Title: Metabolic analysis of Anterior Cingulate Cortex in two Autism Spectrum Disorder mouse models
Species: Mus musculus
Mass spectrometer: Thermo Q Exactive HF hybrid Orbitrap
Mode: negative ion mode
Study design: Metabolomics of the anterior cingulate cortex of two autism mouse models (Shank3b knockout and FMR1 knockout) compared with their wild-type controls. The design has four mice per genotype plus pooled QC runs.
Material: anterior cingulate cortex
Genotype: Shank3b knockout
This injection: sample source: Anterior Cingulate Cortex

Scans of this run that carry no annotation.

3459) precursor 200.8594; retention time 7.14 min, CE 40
strong (>30%): 59.014 99.926 200.860
weak (<5%): 100.926 139.113 157.036 159.016 183.103

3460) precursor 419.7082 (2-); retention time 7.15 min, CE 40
strong (>30%): 72.761 100.174 209.567 454.563

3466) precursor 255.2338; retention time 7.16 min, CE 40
strong (>30%): 255.234
weak (<5%): 255.153 255.298

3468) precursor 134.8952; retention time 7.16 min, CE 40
strong (>30%): 134.895
medium (5-30%): 99.926
weak (<5%): 68.095 70.988

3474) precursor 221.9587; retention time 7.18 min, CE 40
strong (>30%): 59.014 177.969
medium (5-30%): 149.149 170.875

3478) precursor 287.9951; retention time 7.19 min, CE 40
strong (>30%): 59.014
medium (5-30%): 58.913 118.147 221.096

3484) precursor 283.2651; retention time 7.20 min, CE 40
strong (>30%): 283.265
weak (<5%): 70.816

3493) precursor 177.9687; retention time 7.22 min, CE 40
strong (>30%): 59.014
weak (<5%): 51.996 90.924 91.922 91.932 172.973 177.969

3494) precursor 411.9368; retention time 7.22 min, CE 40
strong (>30%): 59.014 234.977 235.974 302.276 302.307
medium (5-30%): 172.964 197.900

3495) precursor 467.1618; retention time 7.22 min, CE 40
strong (>30%): 68.737 85.371 86.772 100.458 107.023 115.714 137.304 162.878

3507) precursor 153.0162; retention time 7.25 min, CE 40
strong (>30%): 133.010
medium (5-30%): 106.082 123.917 153.016

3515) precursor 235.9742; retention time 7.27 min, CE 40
strong (>30%): 59.014
medium (5-30%): 191.984 235.974
weak (<5%): 60.017 208.951

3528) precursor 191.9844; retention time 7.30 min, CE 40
strong (>30%): 59.014
medium (5-30%): 107.927
weak (<5%): 53.052 91.921

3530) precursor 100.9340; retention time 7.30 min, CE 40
strong (>30%): 100.934
medium (5-30%): 88.902
weak (<5%): 65.928

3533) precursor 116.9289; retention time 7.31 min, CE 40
strong (>30%): 99.926 116.929
medium (5-30%): 100.926

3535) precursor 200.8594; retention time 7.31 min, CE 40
strong (>30%): 59.014 99.926 200.860
weak (<5%): 100.926 157.037

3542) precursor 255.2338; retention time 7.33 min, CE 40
strong (>30%): 255.234
weak (<5%): 63.808

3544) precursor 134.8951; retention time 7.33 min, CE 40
strong (>30%): 134.895
medium (5-30%): 99.926
weak (<5%): 65.886

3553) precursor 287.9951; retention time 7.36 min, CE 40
strong (>30%): 59.014
medium (5-30%): 62.167 64.773 65.548 129.913 174.023 208.737

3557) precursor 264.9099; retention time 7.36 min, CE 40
strong (>30%): 142.925 264.910
medium (5-30%): 120.008 179.971

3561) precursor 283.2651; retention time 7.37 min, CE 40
strong (>30%): 283.265
weak (<5%): 283.188 283.339

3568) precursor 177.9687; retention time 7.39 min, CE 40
strong (>30%): 59.014
weak (<5%): 64.918 80.083 90.924 91.921 91.932 151.952

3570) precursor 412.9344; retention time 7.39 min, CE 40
strong (>30%): 59.014 302.295 331.916
medium (5-30%): 100.006 343.993

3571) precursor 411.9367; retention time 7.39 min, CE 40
strong (>30%): 59.014 235.974
medium (5-30%): 64.896 149.119

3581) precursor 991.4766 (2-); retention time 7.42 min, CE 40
strong (>30%): 991.479
medium (5-30%): 175.527 176.286 253.764 792.403 1322.732 1346.856

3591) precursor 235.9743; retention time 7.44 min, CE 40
strong (>30%): 59.014
medium (5-30%): 191.985
weak (<5%): 60.017 208.951 235.974

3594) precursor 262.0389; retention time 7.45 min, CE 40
strong (>30%): 70.075 97.877 130.017 131.014 137.883 262.039

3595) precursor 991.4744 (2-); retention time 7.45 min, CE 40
strong (>30%): 630.992 982.963 991.470
medium (5-30%): 170.838 197.512 215.518 219.669 265.649 299.506 576.120

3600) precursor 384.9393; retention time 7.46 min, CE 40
strong (>30%): 59.014 283.121 302.274 302.307
medium (5-30%): 129.914 215.175 331.669

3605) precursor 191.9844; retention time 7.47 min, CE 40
strong (>30%): 59.014
medium (5-30%): 107.926
weak (<5%): 149.129 160.156 187.892
